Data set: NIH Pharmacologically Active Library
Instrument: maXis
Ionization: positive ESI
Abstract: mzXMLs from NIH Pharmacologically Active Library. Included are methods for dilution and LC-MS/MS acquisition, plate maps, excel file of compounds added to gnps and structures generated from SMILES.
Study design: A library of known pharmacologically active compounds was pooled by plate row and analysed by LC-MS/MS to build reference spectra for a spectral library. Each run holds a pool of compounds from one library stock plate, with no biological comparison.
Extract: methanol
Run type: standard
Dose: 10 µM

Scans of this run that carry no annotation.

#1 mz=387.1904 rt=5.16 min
mz | Abundance
---: | ---:
96.090 | 28
105.067 | 34
159.117 | 29
173.928 | 33
174.130 | 26
175.014 | 100
184.119 | 37
193.023 | 38
196.875 | 29
199.042 | 28
221.183 | 26
265.132 | 29
271.024 | 30
275.073 | 47
277.074 | 30
277.932 | 30
294.194 | 27
316.168 | 27
329.110 | 28
331.131 | 30
332.142 | 29
332.182 | 31

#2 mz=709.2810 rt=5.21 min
mz | Abundance
---: | ---:
128.112 | 29
170.988 | 21
193.039 | 100
232.939 | 25
251.046 | 24
258.031 | 25
304.125 | 23
306.905 | 26
363.987 | 31
379.850 | 27
422.970 | 22
437.196 | 77
439.181 | 22
454.168 | 23
468.566 | 38
489.158 | 23
500.341 | 22
532.757 | 26
597.268 | 25
620.735 | 26
649.875 | 25
709.279 | 33

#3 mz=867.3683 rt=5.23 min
mz | Abundance
---: | ---:
158.035 | 3
175.004 | 3
185.985 | 4
195.943 | 3
268.935 | 3
271.280 | 3
307.128 | 3
316.728 | 4
319.081 | 4
412.936 | 4
437.194 | 5
438.189 | 3
438.204 | 4
452.177 | 3
453.166 | 100
454.169 | 46
455.171 | 10
456.173 | 5
578.793 | 3
607.851 | 3
620.944 | 4
621.197 | 3

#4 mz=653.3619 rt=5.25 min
mz | Abundance
---: | ---:
169.049 | 12
186.085 | 13
233.170 | 12
242.160 | 15
263.163 | 14
301.891 | 11
304.125 | 9
308.878 | 12
360.661 | 11
370.004 | 13
395.929 | 12
411.938 | 11
430.730 | 8
437.191 | 100
438.195 | 58
439.210 | 19
457.023 | 12
478.759 | 10
521.144 | 11
522.142 | 9
543.701 | 10
651.379 | 15

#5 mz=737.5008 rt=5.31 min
mz | Abundance
---: | ---:
249.261 | 16
264.009 | 12
277.097 | 12
277.155 | 19
305.182 | 19
319.035 | 12
321.032 | 22
322.043 | 11
322.897 | 13
419.824 | 13
446.856 | 13
533.617 | 16
559.562 | 14
608.970 | 14
621.003 | 22
622.423 | 13
627.668 | 11
643.292 | 12
646.754 | 12
652.080 | 11
705.740 | 12
737.505 | 100

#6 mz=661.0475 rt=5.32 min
mz | Abundance
---: | ---:
124.071 | 15
249.141 | 15
286.886 | 19
339.283 | 14
341.022 | 82
341.159 | 14
341.188 | 17
341.222 | 15
342.025 | 55
343.018 | 100
344.034 | 15
345.018 | 14
346.155 | 15
359.032 | 34
360.030 | 30
389.268 | 14
423.080 | 19
546.047 | 15
574.353 | 14
580.911 | 15
621.162 | 16
642.267 | 15

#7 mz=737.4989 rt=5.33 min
mz | Abundance
---: | ---:
183.097 | 12
204.032 | 10
264.016 | 8
270.913 | 8
293.024 | 8
293.358 | 10
309.887 | 9
314.850 | 8
319.040 | 12
320.043 | 10
321.036 | 24
322.021 | 11
324.024 | 11
418.215 | 8
440.997 | 10
468.778 | 9
545.006 | 8
608.179 | 9
643.387 | 8
674.769 | 9
693.316 | 9
737.497 | 100

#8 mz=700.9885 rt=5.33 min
mz | Abundance
---: | ---:
150.005 | 14
180.018 | 10
217.047 | 8
220.098 | 7
289.029 | 16
291.030 | 10
380.961 | 11
382.961 | 9
398.969 | 67
399.971 | 17
400.816 | 8
400.971 | 100
401.971 | 17
402.965 | 21
408.963 | 25
409.964 | 8
410.964 | 26
411.969 | 12
412.955 | 12
413.968 | 7
698.986 | 9
700.984 | 22

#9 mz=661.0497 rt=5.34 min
mz | Abundance
---: | ---:
112.939 | 16
193.039 | 20
200.012 | 14
291.142 | 19
292.908 | 16
319.041 | 34
322.046 | 14
339.283 | 16
341.020 | 100
341.170 | 13
342.032 | 28
343.012 | 61
344.015 | 27
344.992 | 14
345.207 | 13
359.024 | 19
360.038 | 19
363.025 | 15
388.134 | 20
533.295 | 13
559.274 | 14
651.083 | 16

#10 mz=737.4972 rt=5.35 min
mz | Abundance
---: | ---:
132.980 | 7
138.994 | 7
140.988 | 6
154.042 | 7
261.116 | 7
286.950 | 6
301.127 | 6
321.037 | 14
322.045 | 6
323.031 | 6
335.958 | 6
370.873 | 6
410.331 | 7
414.129 | 6
437.085 | 11
490.942 | 8
515.131 | 5
558.183 | 7
676.636 | 7
684.148 | 8
705.776 | 6
737.501 | 100

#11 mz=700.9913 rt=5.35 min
mz | Abundance
---: | ---:
153.158 | 15
181.039 | 17
261.963 | 15
289.026 | 28
291.025 | 23
316.983 | 18
358.954 | 17
372.147 | 20
379.192 | 26
398.971 | 100
400.969 | 84
401.976 | 27
402.972 | 48
408.965 | 49
410.954 | 43
411.961 | 38
412.879 | 18
412.964 | 24
437.184 | 16
698.983 | 21
699.355 | 15
700.998 | 17

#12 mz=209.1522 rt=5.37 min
mz | Abundance
---: | ---:
77.014 | 5
97.994 | 40
105.066 | 47
109.049 | 42
124.042 | 36
134.061 | 36
146.070 | 29
150.097 | 24
179.105 | 56
184.116 | 36
193.117 | 37
194.121 | 47
194.142 | 46
195.907 | 32
207.183 | 53
209.150 | 100

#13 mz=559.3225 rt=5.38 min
mz | Abundance
---: | ---:
125.015 | 20
133.074 | 16
156.945 | 19
232.132 | 18
235.082 | 16
269.082 | 22
275.175 | 17
290.201 | 19
291.151 | 100
292.165 | 16
293.839 | 15
332.818 | 14
336.981 | 15
340.108 | 18
365.903 | 20
369.996 | 20
371.406 | 23
380.832 | 17
387.460 | 15
411.340 | 18
443.123 | 14
454.121 | 16

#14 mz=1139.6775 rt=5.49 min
mz | Abundance
---: | ---:
311.223 | 2
329.698 | 1
341.894 | 1
380.432 | 1
395.217 | 100
396.222 | 24
397.222 | 4
398.226 | 2
400.154 | 1
401.219 | 1
411.187 | 2
413.230 | 13
414.229 | 4
437.192 | 1
513.583 | 1
578.322 | 6
578.819 | 2
587.331 | 2
587.841 | 2
588.326 | 2
764.949 | 1
765.440 | 2

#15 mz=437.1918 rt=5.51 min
mz | Abundance
---: | ---:
124.988 | 13
134.066 | 12
146.110 | 11
153.134 | 12
157.097 | 13
169.057 | 11
185.122 | 12
215.069 | 17
227.743 | 14
233.039 | 10
295.208 | 13
303.120 | 12
335.204 | 13
362.091 | 10
377.236 | 13
380.250 | 15
381.143 | 13
395.215 | 41
413.239 | 14
414.194 | 11
429.190 | 18
437.190 | 100

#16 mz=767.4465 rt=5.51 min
mz | Abundance
---: | ---:
111.937 | 5
120.866 | 4
220.128 | 5
228.038 | 5
243.131 | 6
251.961 | 7
254.063 | 4
302.859 | 5
307.973 | 6
324.149 | 4
341.332 | 5
342.929 | 5
395.218 | 100
396.226 | 26
398.221 | 5
413.229 | 10
414.230 | 5
415.248 | 5
446.859 | 5
531.054 | 6
607.138 | 6
607.909 | 5

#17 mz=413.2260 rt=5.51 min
mz | Abundance
---: | ---:
85.004 | 20
95.042 | 15
97.064 | 13
102.964 | 13
104.938 | 13
105.067 | 15
109.065 | 20
113.066 | 21
117.065 | 13
119.082 | 30
131.087 | 16
133.064 | 100
134.063 | 15
140.986 | 15
171.097 | 19
190.147 | 14
200.158 | 16
202.766 | 20
248.240 | 16
263.030 | 14
281.147 | 15
317.155 | 16

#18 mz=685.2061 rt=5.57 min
mz | Abundance
---: | ---:
107.963 | 14
142.082 | 14
177.002 | 11
193.042 | 13
199.036 | 12
222.185 | 14
253.191 | 12
269.189 | 10
298.035 | 11
300.029 | 10
334.068 | 10
339.067 | 11
349.075 | 12
354.096 | 100
354.170 | 12
355.097 | 26
356.094 | 29
357.092 | 19
364.868 | 12
372.098 | 11
422.061 | 13
484.814 | 13

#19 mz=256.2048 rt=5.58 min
mz | Abundance
---: | ---:
109.872 | 19
125.010 | 20
133.064 | 17
136.060 | 14
145.051 | 13
156.079 | 28
157.086 | 16
158.099 | 17
164.012 | 16
169.083 | 15
170.093 | 27
171.102 | 100
172.106 | 27
183.868 | 14
184.112 | 41
185.119 | 19
190.869 | 12
198.128 | 11
212.128 | 14
217.199 | 19
228.176 | 15
256.202 | 77

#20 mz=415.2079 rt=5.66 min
mz | Abundance
---: | ---:
95.048 | 25
104.961 | 20
105.068 | 63
121.906 | 19
122.033 | 28
123.115 | 23
133.065 | 100
133.093 | 24
134.065 | 65
180.077 | 19
202.110 | 24
205.074 | 20
208.083 | 19
224.100 | 22
263.050 | 20
326.000 | 23
331.106 | 20
338.151 | 20
340.310 | 33
341.346 | 20
341.961 | 19
361.989 | 21

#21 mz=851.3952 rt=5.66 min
mz | Abundance
---: | ---:
208.046 | 8
282.062 | 7
303.111 | 13
311.718 | 8
339.988 | 7
363.816 | 7
409.292 | 7
410.319 | 8
419.180 | 8
420.028 | 8
434.123 | 8
436.935 | 7
437.191 | 100
438.200 | 19
439.189 | 22
439.464 | 7
580.944 | 7
594.459 | 7
605.629 | 7
650.088 | 7
807.987 | 16
810.033 | 7

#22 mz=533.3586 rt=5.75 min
mz | Abundance
---: | ---:
89.003 | 36
111.117 | 23
135.003 | 23
153.006 | 26
173.092 | 30
198.089 | 22
212.903 | 21
236.081 | 21
266.164 | 23
273.060 | 18
274.219 | 26
288.916 | 26
305.185 | 25
355.970 | 19
359.143 | 24
390.416 | 21
427.176 | 28
429.272 | 21
433.945 | 29
499.139 | 20
500.301 | 26
533.365 | 100

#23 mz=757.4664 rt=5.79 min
mz | Abundance
---: | ---:
232.077 | 15
239.094 | 12
248.209 | 12
252.897 | 19
259.947 | 14
271.179 | 19
347.222 | 13
371.153 | 15
439.799 | 18
444.960 | 13
471.549 | 13
506.979 | 17
509.734 | 16
561.990 | 17
570.719 | 22
574.410 | 15
598.144 | 13
600.775 | 12
663.432 | 17
663.884 | 15
665.331 | 15
757.470 | 100

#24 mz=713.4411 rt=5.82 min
mz | Abundance
---: | ---:
150.022 | 18
166.076 | 16
242.120 | 17
304.209 | 22
307.956 | 17
329.804 | 19
334.145 | 20
341.994 | 22
354.088 | 16
407.173 | 18
407.209 | 19
464.247 | 15
470.106 | 20
480.023 | 16
486.859 | 15
510.422 | 23
521.194 | 16
560.745 | 17
641.345 | 15
655.352 | 18
677.087 | 16
713.443 | 100

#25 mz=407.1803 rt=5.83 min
mz | Abundance
---: | ---:
105.065 | 22
125.017 | 29
133.068 | 22
136.076 | 18
156.971 | 19
178.893 | 23
193.095 | 17
243.045 | 21
252.957 | 22
260.127 | 21
269.072 | 18
270.995 | 22
283.874 | 19
284.199 | 18
287.848 | 18
292.953 | 25
300.799 | 25
303.845 | 18
310.893 | 20
365.219 | 22
405.291 | 25
407.181 | 100

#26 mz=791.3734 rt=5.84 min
mz | Abundance
---: | ---:
129.988 | 15
213.080 | 11
216.918 | 12
229.112 | 13
235.080 | 12
251.134 | 18
324.021 | 13
342.853 | 16
352.707 | 12
397.222 | 15
407.180 | 100
407.237 | 11
408.181 | 50
409.186 | 12
426.868 | 11
431.089 | 13
438.935 | 13
455.183 | 11
527.666 | 14
553.299 | 12
598.738 | 14
606.786 | 12

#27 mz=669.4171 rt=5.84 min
mz | Abundance
---: | ---:
139.006 | 19
147.079 | 17
181.895 | 22
199.090 | 17
207.034 | 18
229.103 | 18
236.173 | 19
243.112 | 18
251.106 | 22
289.150 | 19
318.161 | 18
391.189 | 25
393.213 | 19
403.218 | 19
419.225 | 29
435.194 | 17
465.144 | 16
488.974 | 19
510.809 | 17
537.393 | 35
669.415 | 73
669.424 | 100

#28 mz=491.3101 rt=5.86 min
mz | Abundance
---: | ---:
134.945 | 13
163.073 | 19
194.978 | 14
206.041 | 12
207.929 | 16
245.149 | 12
257.152 | 100
258.156 | 13
264.137 | 17
272.147 | 14
275.163 | 32
278.129 | 16
281.151 | 31
287.136 | 13
308.162 | 13
311.290 | 13
318.903 | 15
342.108 | 16
350.867 | 14
389.229 | 13
410.856 | 17
456.181 | 16

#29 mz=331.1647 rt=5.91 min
mz | Abundance
---: | ---:
91.051 | 25
93.042 | 29
102.984 | 20
106.075 | 26
109.002 | 19
109.104 | 22
112.105 | 18
121.063 | 42
121.100 | 21
123.042 | 18
127.017 | 18
131.084 | 23
135.107 | 22
149.107 | 23
158.994 | 19
178.127 | 20
187.015 | 21
219.041 | 100
220.045 | 18
233.152 | 22
240.265 | 40
241.264 | 18

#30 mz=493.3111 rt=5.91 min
mz | Abundance
---: | ---:
46.996 | 14
47.073 | 21
131.087 | 18
142.056 | 19
155.067 | 17
156.071 | 19
164.962 | 16
192.901 | 18
231.859 | 16
246.719 | 18
248.918 | 14
259.110 | 21
262.185 | 17
291.068 | 17
307.149 | 16
312.168 | 15
353.159 | 16
370.203 | 19
460.818 | 17
489.497 | 15
490.537 | 16
493.313 | 100

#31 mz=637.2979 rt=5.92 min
mz | Abundance
---: | ---:
193.150 | 43
202.092 | 63
253.879 | 41
291.150 | 30
301.168 | 32
307.139 | 34
309.155 | 43
339.191 | 47
353.151 | 79
358.020 | 43
370.904 | 54
385.166 | 45
409.191 | 36
415.167 | 37
494.773 | 44
517.791 | 34
530.083 | 34
537.398 | 32
564.389 | 50
633.846 | 51
635.429 | 100
635.651 | 35

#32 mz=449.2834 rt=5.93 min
mz | Abundance
---: | ---:
97.994 | 18
126.950 | 25
136.932 | 18
212.134 | 24
241.071 | 21
252.141 | 20
266.197 | 22
275.909 | 17
309.015 | 25
324.884 | 16
328.161 | 19
338.147 | 17
341.229 | 18
343.165 | 26
344.136 | 18
356.192 | 19
387.131 | 22
405.179 | 20
419.176 | 21
422.818 | 20
428.963 | 18
449.283 | 100

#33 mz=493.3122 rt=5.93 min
mz | Abundance
---: | ---:
128.953 | 33
134.955 | 22
167.042 | 20
224.004 | 26
229.981 | 21
243.125 | 24
269.078 | 19
279.827 | 21
329.659 | 21
332.901 | 25
332.937 | 22
342.237 | 23
372.785 | 25
381.131 | 21
409.199 | 22
417.287 | 21
423.138 | 21
440.107 | 19
441.821 | 19
460.122 | 26
485.121 | 23
493.311 | 100

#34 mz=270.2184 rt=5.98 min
mz | Abundance
---: | ---:
92.012 | 16
92.873 | 22
109.075 | 14
115.965 | 25
123.115 | 15
124.018 | 16
151.116 | 15
156.078 | 22
157.085 | 14
157.977 | 26
161.100 | 16
168.060 | 24
170.093 | 38
171.105 | 100
172.102 | 20
184.111 | 32
185.117 | 21
198.080 | 16
212.111 | 19
226.161 | 19
250.164 | 30
270.219 | 62

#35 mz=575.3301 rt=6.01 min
mz | Abundance
---: | ---:
115.056 | 16
149.022 | 17
166.985 | 22
185.079 | 16
201.112 | 15
217.044 | 15
222.999 | 17
231.184 | 18
236.960 | 15
239.923 | 16
277.025 | 19
277.074 | 21
284.126 | 16
299.162 | 100
300.165 | 56
302.161 | 17
317.173 | 44
318.168 | 20
318.190 | 21
322.257 | 15
324.186 | 20
331.871 | 15

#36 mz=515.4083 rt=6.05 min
mz | Abundance
---: | ---:
103.021 | 25
105.003 | 36
115.022 | 24
122.097 | 38
123.114 | 41
143.016 | 100
145.052 | 18
160.111 | 38
168.034 | 22
184.976 | 19
218.887 | 35
225.036 | 27
227.227 | 23
239.088 | 28
263.951 | 24
302.202 | 35
303.051 | 24
343.793 | 18
347.742 | 33
421.167 | 23
512.812 | 26
513.891 | 30

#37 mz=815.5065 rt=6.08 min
mz | Abundance
---: | ---:
155.069 | 42
209.807 | 34
232.099 | 39
248.988 | 37
257.128 | 39
275.150 | 30
331.172 | 38
375.183 | 28
405.175 | 28
439.207 | 38
479.252 | 31
527.360 | 31
528.165 | 36
536.219 | 33
537.391 | 100
537.458 | 28
538.406 | 59
543.294 | 37
579.450 | 27
593.888 | 31
611.370 | 36
641.804 | 33

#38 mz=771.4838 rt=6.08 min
mz | Abundance
---: | ---:
175.120 | 9
243.103 | 10
279.225 | 10
284.774 | 12
374.940 | 9
384.134 | 10
416.788 | 10
436.208 | 9
477.337 | 9
485.779 | 11
507.306 | 10
508.841 | 10
509.878 | 10
523.300 | 9
537.395 | 9
585.030 | 9
624.764 | 9
642.868 | 9
650.333 | 9
657.122 | 10
758.707 | 9
771.487 | 100

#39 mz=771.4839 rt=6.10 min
mz | Abundance
---: | ---:
127.037 | 7
135.006 | 8
139.086 | 7
141.933 | 8
193.051 | 8
198.939 | 7
200.100 | 8
214.110 | 9
243.121 | 7
305.158 | 9
307.970 | 8
315.186 | 7
324.910 | 7
391.200 | 11
435.207 | 8
537.396 | 7
538.396 | 9
558.800 | 7
591.790 | 8
717.011 | 8
731.435 | 8
771.487 | 100

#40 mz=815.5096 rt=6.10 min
mz | Abundance
---: | ---:
117.093 | 20
213.136 | 24
232.093 | 15
258.902 | 20
260.105 | 21
284.008 | 16
286.163 | 23
307.237 | 18
326.185 | 14
332.172 | 18
335.781 | 22
389.187 | 15
473.037 | 21
477.302 | 17
506.984 | 17
537.393 | 48
538.392 | 18
630.134 | 20
690.035 | 23
709.781 | 14
780.283 | 19
815.516 | 100

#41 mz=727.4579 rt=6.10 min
mz | Abundance
---: | ---:
196.099 | 9
230.108 | 8
232.772 | 9
234.982 | 8
296.959 | 8
318.975 | 8
320.142 | 8
390.303 | 8
413.280 | 9
435.236 | 8
448.183 | 9
450.334 | 9
482.810 | 8
493.049 | 8
508.105 | 8
540.412 | 10
544.045 | 8
590.696 | 8
635.491 | 11
639.642 | 8
641.356 | 15
727.460 | 100

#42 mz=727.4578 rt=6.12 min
mz | Abundance
---: | ---:
142.064 | 7
142.943 | 6
210.765 | 5
213.138 | 4
244.117 | 6
271.156 | 7
302.857 | 5
310.897 | 5
322.754 | 5
331.173 | 5
347.167 | 5
389.277 | 5
444.692 | 5
446.885 | 5
460.259 | 5
463.255 | 6
535.200 | 5
623.809 | 5
641.354 | 12
707.645 | 5
713.566 | 5
727.461 | 100

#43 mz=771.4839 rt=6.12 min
mz | Abundance
---: | ---:
107.967 | 14
139.918 | 15
206.227 | 16
214.116 | 18
219.172 | 12
219.969 | 11
249.160 | 13
250.932 | 13
254.060 | 18
301.145 | 12
320.021 | 13
332.172 | 14
334.942 | 18
335.118 | 12
389.171 | 13
409.965 | 13
565.672 | 13
582.861 | 11
641.743 | 14
656.382 | 15
667.366 | 11
771.486 | 100

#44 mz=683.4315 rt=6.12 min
mz | Abundance
---: | ---:
98.032 | 6
169.075 | 6
199.093 | 5
200.106 | 10
228.185 | 5
243.078 | 6
243.121 | 5
303.134 | 6
335.128 | 6
347.160 | 6
352.887 | 5
405.127 | 6
428.111 | 5
475.100 | 6
525.451 | 6
597.311 | 7
599.879 | 6
601.366 | 5
676.824 | 6
680.401 | 5
680.503 | 6
683.430 | 100

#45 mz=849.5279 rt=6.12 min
mz | Abundance
---: | ---:
94.980 | 6
134.999 | 8
158.968 | 7
212.772 | 6
291.956 | 7
295.117 | 5
298.948 | 6
335.121 | 10
336.130 | 9
357.158 | 6
368.367 | 9
440.910 | 5
521.508 | 7
535.942 | 5
536.338 | 7
537.392 | 100
538.393 | 41
539.400 | 12
540.410 | 11
575.976 | 6
807.971 | 18
808.008 | 9

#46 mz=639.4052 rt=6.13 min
mz | Abundance
---: | ---:
147.082 | 9
156.097 | 13
170.091 | 10
184.117 | 10
213.162 | 12
243.134 | 8
246.104 | 9
247.924 | 8
248.922 | 9
261.043 | 10
281.268 | 8
297.103 | 10
302.926 | 8
325.183 | 12
335.117 | 10
360.370 | 10
379.192 | 8
461.143 | 9
496.813 | 10
513.259 | 10
573.066 | 10
639.407 | 100

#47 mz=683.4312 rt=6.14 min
mz | Abundance
---: | ---:
113.056 | 3
126.065 | 2
129.988 | 2
139.071 | 2
214.117 | 3
228.131 | 3
243.129 | 2
259.118 | 2
284.062 | 2
303.134 | 2
331.166 | 2
335.937 | 3
391.191 | 3
405.159 | 3
406.161 | 2
421.719 | 3
446.410 | 2
463.240 | 2
538.414 | 2
639.305 | 3
680.460 | 2
683.433 | 100

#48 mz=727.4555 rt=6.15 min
mz | Abundance
---: | ---:
133.077 | 7
174.047 | 8
232.098 | 7
237.985 | 7
278.112 | 7
279.052 | 8
316.994 | 10
319.942 | 7
336.101 | 9
345.204 | 8
357.064 | 8
373.158 | 9
399.172 | 9
451.031 | 9
457.032 | 9
514.513 | 7
518.399 | 8
566.983 | 10
572.370 | 8
669.352 | 9
685.419 | 8
727.453 | 100

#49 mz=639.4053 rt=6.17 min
mz | Abundance
---: | ---:
72.957 | 3
142.062 | 5
155.074 | 3
173.913 | 3
185.074 | 3
186.085 | 3
199.093 | 5
273.889 | 3
279.061 | 4
280.067 | 3
287.134 | 4
301.137 | 4
347.172 | 4
361.187 | 8
364.162 | 4
370.364 | 3
387.743 | 3
553.297 | 6
554.301 | 5
570.481 | 4
637.419 | 3
639.405 | 100

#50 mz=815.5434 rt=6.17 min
mz | Abundance
---: | ---:
270.854 | 5
294.887 | 4
299.134 | 5
301.145 | 12
302.144 | 4
335.860 | 5
342.053 | 5
344.276 | 4
346.244 | 5
456.951 | 6
490.176 | 4
508.221 | 4
537.177 | 5
537.393 | 100
537.794 | 4
538.394 | 34
539.401 | 17
539.463 | 4
540.403 | 6
751.623 | 4
787.186 | 5
812.553 | 4

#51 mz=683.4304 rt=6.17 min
mz | Abundance
---: | ---:
133.086 | 7
139.118 | 8
149.138 | 8
155.066 | 7
199.096 | 8
215.119 | 7
228.838 | 10
246.113 | 7
252.163 | 8
259.113 | 10
261.017 | 8
283.259 | 7
323.219 | 9
341.315 | 10
350.229 | 8
354.935 | 7
385.907 | 8
475.663 | 8
495.252 | 7
681.019 | 7
681.466 | 15
683.432 | 100

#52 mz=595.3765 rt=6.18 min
mz | Abundance
---: | ---:
139.074 | 4
141.052 | 6
150.859 | 4
157.025 | 4
183.089 | 4
186.082 | 4
199.091 | 4
200.136 | 5
225.162 | 4
232.083 | 4
245.065 | 4
262.018 | 4
279.045 | 4
303.147 | 6
317.114 | 4
325.247 | 5
337.288 | 4
425.163 | 4
454.194 | 4
454.720 | 4
509.276 | 14
595.380 | 100

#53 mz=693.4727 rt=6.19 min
mz | Abundance
---: | ---:
146.959 | 5
200.097 | 5
214.911 | 7
246.941 | 6
261.113 | 5
301.134 | 5
311.307 | 5
315.058 | 6
320.159 | 5
381.128 | 6
382.859 | 5
392.227 | 5
413.077 | 6
414.280 | 6
459.985 | 5
475.073 | 7
509.141 | 5
564.810 | 5
573.342 | 6
618.332 | 5
691.279 | 5
693.475 | 100

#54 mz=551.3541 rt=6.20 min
mz | Abundance
---: | ---:
98.962 | 5
101.960 | 5
125.057 | 5
127.038 | 4
155.064 | 8
156.079 | 8
188.059 | 5
197.045 | 4
197.932 | 6
203.024 | 4
212.932 | 5
215.084 | 8
228.128 | 7
230.923 | 5
309.085 | 5
341.288 | 6
368.455 | 5
425.215 | 6
429.920 | 5
465.255 | 7
475.121 | 5
551.354 | 100

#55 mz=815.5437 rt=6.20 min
mz | Abundance
---: | ---:
107.971 | 11
169.028 | 10
172.083 | 8
195.078 | 9
301.148 | 7
315.164 | 10
341.012 | 7
355.223 | 7
360.903 | 7
362.254 | 9
385.176 | 7
388.401 | 7
419.180 | 9
444.775 | 7
505.559 | 7
536.896 | 7
537.390 | 100
538.298 | 10
538.396 | 45
539.390 | 13
540.395 | 16
776.367 | 7

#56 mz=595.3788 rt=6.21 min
mz | Abundance
---: | ---:
111.041 | 4
155.070 | 10
169.093 | 5
171.060 | 10
199.092 | 4
211.233 | 4
215.095 | 5
243.119 | 7
259.117 | 6
287.099 | 4
287.150 | 5
300.067 | 4
304.150 | 6
307.100 | 4
329.030 | 4
329.193 | 4
331.182 | 4
347.159 | 6
377.399 | 5
510.520 | 5
537.002 | 4
595.380 | 100

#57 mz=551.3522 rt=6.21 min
mz | Abundance
---: | ---:
111.042 | 3
127.038 | 3
127.057 | 3
128.042 | 4
139.071 | 3
156.070 | 5
182.204 | 3
183.091 | 4
199.094 | 6
215.086 | 5
216.087 | 4
219.081 | 3
232.086 | 4
365.203 | 3
426.208 | 4
432.491 | 3
465.245 | 9
475.134 | 4
487.997 | 3
501.085 | 3
509.123 | 3
551.352 | 100

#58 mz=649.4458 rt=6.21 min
mz | Abundance
---: | ---:
116.987 | 2
281.922 | 3
289.973 | 3
292.942 | 4
304.184 | 2
309.382 | 3
319.166 | 3
352.027 | 3
393.821 | 3
407.281 | 3
415.902 | 2
429.330 | 3
466.269 | 3
481.256 | 4
486.275 | 2
508.723 | 3
521.112 | 2
524.347 | 3
527.090 | 3
537.400 | 2
590.148 | 3
649.450 | 100

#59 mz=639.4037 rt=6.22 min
mz | Abundance
---: | ---:
128.890 | 25
149.097 | 18
162.972 | 19
183.062 | 21
185.082 | 20
199.093 | 32
230.113 | 16
281.217 | 20
287.146 | 22
301.148 | 49
306.236 | 20
332.912 | 24
336.137 | 19
359.256 | 20
365.131 | 19
375.192 | 29
387.785 | 23
412.806 | 16
487.008 | 25
575.364 | 16
599.371 | 22
639.413 | 100

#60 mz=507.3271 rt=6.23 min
mz | Abundance
---: | ---:
112.052 | 5
127.036 | 5
130.002 | 4
140.153 | 5
158.932 | 5
171.059 | 7
181.879 | 5
188.151 | 5
199.981 | 5
215.090 | 5
250.176 | 5
259.110 | 11
259.171 | 5
259.245 | 4
271.116 | 4
336.324 | 6
357.730 | 5
421.217 | 6
422.223 | 6
436.216 | 4
505.347 | 7
507.325 | 100

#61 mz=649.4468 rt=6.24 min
mz | Abundance
---: | ---:
55.916 | 16
226.945 | 16
277.170 | 15
279.055 | 16
319.166 | 19
342.812 | 17
381.400 | 16
384.067 | 18
403.162 | 18
439.127 | 16
446.868 | 16
449.312 | 16
481.258 | 19
537.392 | 27
538.410 | 16
551.335 | 18
566.320 | 20
609.530 | 17
612.181 | 15
647.382 | 23
647.484 | 23
649.455 | 100

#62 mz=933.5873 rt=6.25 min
mz | Abundance
---: | ---:
219.122 | 14
285.103 | 16
323.169 | 18
341.277 | 15
369.197 | 15
419.115 | 19
419.185 | 25
420.183 | 16
421.200 | 15
422.213 | 13
443.207 | 13
474.050 | 14
537.390 | 100
538.394 | 44
540.388 | 18
619.026 | 14
655.133 | 16
709.674 | 14
741.296 | 16
770.058 | 20
852.983 | 15
885.965 | 14

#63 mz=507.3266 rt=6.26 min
mz | Abundance
---: | ---:
105.051 | 4
127.039 | 6
140.181 | 4
142.056 | 5
171.060 | 5
200.103 | 5
213.930 | 6
220.935 | 5
238.916 | 4
255.850 | 5
259.120 | 5
279.069 | 5
285.907 | 5
324.218 | 5
381.188 | 6
400.469 | 8
409.844 | 5
419.025 | 5
436.250 | 5
505.306 | 4
505.345 | 5
507.326 | 100
